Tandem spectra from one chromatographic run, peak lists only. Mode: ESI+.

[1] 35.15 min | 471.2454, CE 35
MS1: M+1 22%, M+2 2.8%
176.9665 | 150
194.9943 | 32
216.0431 | 54
218.0144 | 924
384.0681 | 93
424.9154 | 36
428.0765 | 59
429.4259 | 237
430.0516 | 999
447.3267 | 320

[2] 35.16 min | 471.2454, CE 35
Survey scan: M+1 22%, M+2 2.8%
176.9274 | 108
217.9448 | 484
219.0373 | 286
229.1595 | 60
243.0606 | 52
430.1241 | 626
431.1173 | 999
447.3581 | 111
448.0150 | 142
448.7950 | 205

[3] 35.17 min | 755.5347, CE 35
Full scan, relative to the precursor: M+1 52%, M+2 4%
444.0438 | 292
664.5115 | 255
667.2311 | 265
673.4416 | 190
696.0190 | 592
701.5063 | 251
713.7191 | 999
714.4516 | 918
736.8983 | 199
737.7077 | 221

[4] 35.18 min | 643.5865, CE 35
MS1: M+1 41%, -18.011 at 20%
267.2341 | 329
297.1279 | 583
372.8848 | 330
383.4393 | 616
404.3058 | 260
539.3023 | 281
569.3608 | 420
597.5527 | 311
624.9529 | 878
625.8273 | 999

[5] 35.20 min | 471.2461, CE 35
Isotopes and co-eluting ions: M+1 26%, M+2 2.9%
176.9680 | 142
216.0254 | 47
217.9643 | 837
384.1617 | 74
427.9532 | 61
429.3088 | 139
430.0357 | 999
431.0974 | 90
446.5417 | 45
447.5289 | 260

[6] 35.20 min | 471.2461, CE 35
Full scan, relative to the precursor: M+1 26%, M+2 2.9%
177.0466 | 90
217.9629 | 369
219.0397 | 198
229.0408 | 53
243.0317 | 69
384.4176 | 35
385.1069 | 47
429.9908 | 434
431.0581 | 999
447.6650 | 157

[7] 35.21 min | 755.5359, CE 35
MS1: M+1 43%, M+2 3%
250.1001 | 123
461.3807 | 138
601.6232 | 100
695.3948 | 421
696.1113 | 433
709.1783 | 104
714.0056 | 999
731.0751 | 413
737.1533 | 294
749.2989 | 73

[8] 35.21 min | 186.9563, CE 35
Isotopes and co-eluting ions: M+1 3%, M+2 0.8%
97.0140 | 162
115.0685 | 268
125.0856 | 220
128.9537 | 79
138.1271 | 21
143.0733 | 234
145.1113 | 20
145.9779 | 999
163.8768 | 69
177.1836 | 33

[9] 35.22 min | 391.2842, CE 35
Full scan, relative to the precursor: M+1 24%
149.0873 | 999
167.0965 | 307
195.1495 | 48
259.9955 | 83
260.7527 | 32
278.9267 | 343
341.2657 | 92
342.3205 | 104
372.8279 | 45
374.0650 | 33

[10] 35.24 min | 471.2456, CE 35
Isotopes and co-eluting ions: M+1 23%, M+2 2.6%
177.0282 | 151
194.9870 | 38
216.0652 | 47
217.9934 | 886
384.3033 | 63
428.0778 | 49
429.4096 | 171
430.0612 | 999
446.9706 | 187
447.7655 | 124

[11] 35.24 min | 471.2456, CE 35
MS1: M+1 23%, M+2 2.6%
177.1142 | 107
217.9608 | 543
219.0750 | 221
229.0340 | 84
243.0580 | 77
430.0158 | 749
431.0040 | 999
446.6827 | 77
448.3480 | 162
448.9908 | 89

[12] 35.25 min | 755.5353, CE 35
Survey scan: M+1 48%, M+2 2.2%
502.2885 | 75
513.2759 | 126
634.7733 | 146
667.4072 | 69
695.7244 | 640
696.4543 | 82
709.0664 | 115
713.1083 | 264
714.0901 | 999
737.2079 | 275

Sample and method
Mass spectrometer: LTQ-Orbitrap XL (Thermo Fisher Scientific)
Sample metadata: a blank or control run
Study: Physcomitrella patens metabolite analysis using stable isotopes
